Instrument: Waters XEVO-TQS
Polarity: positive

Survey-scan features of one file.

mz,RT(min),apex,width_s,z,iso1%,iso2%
279.681,5.56,5.8e6,124,-,-,-
68.680,5.56,4.9e6,104,-,-,-
129.071,5.56,4.8e6,59,-,-,-
252.852,5.56,4.3e6,41,-,-,-
170.951,5.56,4.3e6,118,-,-,-
228.263,5.59,4.8e7,8,-,-,-
228.071,5.59,4.5e7,8,-,-,-
228.199,5.59,4.5e7,8,-,-,-
228.327,5.59,4.4e7,8,-,-,-
228.007,5.59,4.4e7,8,-,-,-
228.391,5.59,4.2e7,8,-,-,-
228.135,5.59,4.2e7,8,-,-,-
227.879,5.59,4.1e7,8,-,-,-
227.943,5.59,4.1e7,8,-,-,-
228.455,5.59,4.0e7,8,-,-,-
227.751,5.59,3.6e7,8,-,-,-
227.815,5.59,3.5e7,8,-,-,-
228.519,5.59,3.1e7,8,-,-,-
227.687,5.59,3.0e7,12,-,-,-
250.098,5.59,2.4e7,6,-,-,-
249.906,5.59,2.4e7,8,-,-,-
249.842,5.59,2.3e7,8,-,-,-
249.970,5.59,2.3e7,6,-,-,-
250.034,5.59,2.2e7,12,-,-,-
250.291,5.59,2.2e7,12,-,-,-
250.162,5.59,2.2e7,12,-,-,-
250.227,5.59,2.1e7,6,-,-,-
250.355,5.59,2.1e7,8,-,-,-
249.778,5.59,1.9e7,8,-,-,-
249.714,5.59,1.9e7,8,-,-,-
250.419,5.59,1.6e7,10,-,-,-
250.483,5.59,1.5e7,8,-,-,-
228.647,5.59,1.2e7,8,-,-,-
272.190,5.59,1.0e7,8,-,-,-
178.316,5.59,9.6e6,114,-,-,-
265.850,5.59,6.2e6,8,-,-,-
266.107,5.59,5.1e6,12,-,-,-
69.000,5.59,5.0e6,94,-,-,-
192.980,5.59,4.8e6,12,-,-,-
68.616,5.59,4.1e6,110,-,-,-
227.495,5.59,4.1e6,24,-,-,-
150.203,5.59,4.0e6,41,-,-,-
149.691,5.59,3.8e6,18,-,-,-
147.386,5.62,7.5e6,73,-,-,-
69.064,5.62,6.0e6,102,-,-,-
234.090,5.66,9.4e6,39,-,-,-
233.770,5.66,9.1e6,43,-,-,-
233.834,5.66,8.6e6,31,-,-,-
73.995,5.66,7.8e6,100,-,-,-
233.962,5.66,7.5e6,47,-,-,-
233.642,5.66,7.2e6,45,-,-,-
217.057,5.66,6.7e6,55,-,-,-
279.937,5.66,6.6e6,92,-,-,-
73.675,5.66,6.5e6,77,-,-,-
100.445,5.66,4.9e6,69,-,-,-
149.755,5.66,4.3e6,29,-,-,-
236.459,5.66,3.5e6,18,-,-,-
234.859,5.66,3.2e6,20,-,-,-
146.233,5.66,3.0e6,14,-,-,-
144.952,5.69,5.5e7,90,-,-,-
144.824,5.69,5.3e7,94,-,-,-
145.272,5.69,3.4e7,94,-,-,-
219.234,5.69,2.5e7,8,-,-,-
146.745,5.69,2.4e7,88,-,-,-
219.170,5.69,2.1e7,8,-,-,-
218.978,5.69,2.1e7,8,-,-,-
219.298,5.69,2.0e7,8,-,-,-
219.042,5.69,2.0e7,8,-,-,-
219.362,5.69,1.9e7,8,-,-,-
219.106,5.69,1.9e7,10,-,-,-
218.914,5.69,1.9e7,12,-,-,-
218.850,5.69,1.8e7,8,-,-,-
219.426,5.69,1.8e7,8,-,-,-
219.490,5.69,1.6e7,8,-,-,-
218.786,5.69,1.5e7,8,-,-,-
218.722,5.69,1.1e7,10,-,-,-
178.124,5.69,1.0e7,112,-,-,-
234.026,5.69,9.1e6,29,-,-,-
234.218,5.69,7.3e6,31,-,-,-
234.154,5.69,7.0e6,39,-,-,-
265.082,5.69,6.6e6,10,-,-,-
234.410,5.69,4.7e6,8,-,-,-
146.169,5.69,3.5e6,12,-,-,-
177.163,5.69,3.1e6,12,-,-,-
144.888,5.73,5.7e7,92,-,-,-
145.016,5.73,5.5e7,88,-,-,-
144.760,5.73,5.1e7,98,-,-,-
145.208,5.73,4.5e7,90,-,-,-
146.937,5.73,2.9e7,88,-,-,-
146.873,5.73,2.7e7,98,-,-,-
279.489,5.73,1.1e7,137,-,-,-
233.898,5.73,1.1e7,39,-,-,-
278.529,5.73,9.2e6,98,-,-,-
218.658,5.73,8.9e6,8,-,-,-
279.553,5.73,7.7e6,98,-,-,-
280.129,5.73,7.5e6,88,-,-,-
234.282,5.73,6.0e6,31,-,-,-
171.272,5.73,5.8e6,67,-,-,-
264.890,5.73,4.7e6,8,-,-,-
235.371,5.73,4.6e6,20,-,-,-
235.243,5.73,3.0e6,12,-,-,-
145.336,5.76,2.3e7,88,-,-,-
147.258,5.76,1.7e7,86,-,-,-
171.144,5.76,6.1e6,51,-,-,-
222.116,5.76,5.9e6,96,-,-,-
128.878,5.76,5.5e6,20,-,-,-
170.823,5.76,5.1e6,37,-,-,-
150.011,5.76,4.6e6,31,-,-,-
216.993,5.79,5.7e6,67,-,-,-
221.988,5.79,5.7e6,82,-,-,-
170.887,5.79,5.3e6,22,-,-,-
217.121,5.79,5.1e6,45,-,-,-
217.313,5.79,4.9e6,86,-,-,-
238.829,5.79,3.7e6,35,-,-,-
117.736,5.79,3.6e6,14,-,-,-
146.041,5.79,3.5e6,16,-,-,-
146.489,5.83,1.9e7,88,-,-,-
279.617,5.83,7.9e6,92,-,-,-
217.185,5.83,7.4e6,55,-,-,-
222.052,5.83,5.8e6,63,-,-,-
217.249,5.83,5.1e6,31,-,-,-
178.572,5.83,5.0e6,14,-,-,-
216.801,5.83,4.9e6,37,-,-,-
217.377,5.83,4.8e6,24,-,-,-
222.372,5.83,4.5e6,27,-,-,-
221.732,5.83,4.1e6,37,-,-,-
160.706,5.83,3.7e6,24,-,-,-
170.695,5.83,3.3e6,14,-,-,-
145.080,5.86,5.1e7,90,-,-,-
100.060,5.86,1.5e7,90,-,-,-
100.252,5.86,1.3e7,73,-,-,-
145.400,5.86,1.2e7,82,-,-,-
99.676,5.86,1.2e7,80,-,-,-
235.563,5.86,8.3e6,51,-,-,-
233.706,5.86,7.5e6,37,-,-,-
280.258,5.86,6.4e6,98,-,-,-
279.809,5.86,5.8e6,118,-,-,-
235.499,5.86,5.8e6,71,-,-,-
233.450,5.86,5.3e6,31,-,-,-
233.386,5.86,4.8e6,24,-,-,-
235.307,5.86,4.0e6,18,-,-,-
234.923,5.86,2.9e6,14,-,-,-
144.440,5.90,3.0e7,90,-,-,-
146.553,5.90,2.4e7,90,-,-,-
147.130,5.90,2.3e7,86,-,-,-
146.681,5.90,2.3e7,88,-,-,-
329.113,5.90,2.0e7,12,-,-,-
328.984,5.90,1.8e7,12,-,-,-
329.241,5.90,1.7e7,12,-,-,-
329.433,5.90,1.5e7,12,-,-,-
329.369,5.90,1.5e7,14,-,-,-
99.932,5.90,1.5e7,88,-,-,-
329.561,5.90,1.5e7,10,-,-,-
99.868,5.90,1.4e7,88,-,-,-
329.497,5.90,1.3e7,12,-,-,-
144.376,5.90,1.3e7,65,-,-,-
329.625,5.90,1.1e7,6,-,-,-
177.739,5.90,1.0e7,98,-,-,-
329.689,5.90,7.4e6,16,-,-,-
280.386,5.90,5.4e6,39,-,-,-
182.286,5.90,4.2e6,43,-,-,-
239.213,5.90,4.2e6,33,-,-,-
170.759,5.90,4.1e6,35,-,-,-
238.765,5.90,3.9e6,31,-,-,-
73.547,5.90,3.8e6,122,-,-,-
181.710,5.90,3.8e6,33,-,-,-
145.913,5.90,3.5e6,31,-,-,-
160.834,5.90,3.1e6,20,-,-,-
144.696,5.93,5.2e7,92,-,-,-
145.144,5.93,5.1e7,88,-,-,-
144.632,5.93,5.0e7,96,-,-,-
147.065,5.93,2.5e7,82,-,-,-
147.001,5.93,2.5e7,88,-,-,-
146.617,5.93,2.4e7,88,-,-,-
147.194,5.93,2.3e7,82,-,-,-
146.425,5.93,1.5e7,69,-,-,-
99.804,5.93,1.2e7,86,-,-,-
99.612,5.93,1.0e7,80,-,-,-
73.931,5.93,8.3e6,94,-,-,-
74.251,5.93,7.7e6,55,-,-,-
233.578,5.93,6.0e6,59,-,-,-
74.379,5.93,5.8e6,49,-,-,-
233.514,5.93,5.7e6,63,-,-,-
145.465,5.93,5.7e6,63,-,-,-
69.192,5.93,4.9e6,102,-,-,-
363.176,5.93,4.7e6,29,-,-,-
69.256,5.93,4.5e6,33,-,-,-
145.785,5.93,4.3e6,29,-,-,-
55.615,5.93,4.1e6,33,-,-,-
161.090,5.93,3.9e6,18,-,-,-
280.450,5.93,3.7e6,35,-,-,-
144.568,5.96,4.4e7,94,-,-,-
144.504,5.96,4.1e7,96,-,-,-
146.809,5.96,2.5e7,98,-,-,-
147.322,5.96,1.2e7,84,-,-,-
194.069,5.96,1.1e7,10,-,-,-
194.197,5.96,9.8e6,67,-,-,-
320.853,5.96,9.1e6,16,-,-,-
194.005,5.96,9.1e6,18,-,-,-
193.876,5.96,8.9e6,18,-,-,-
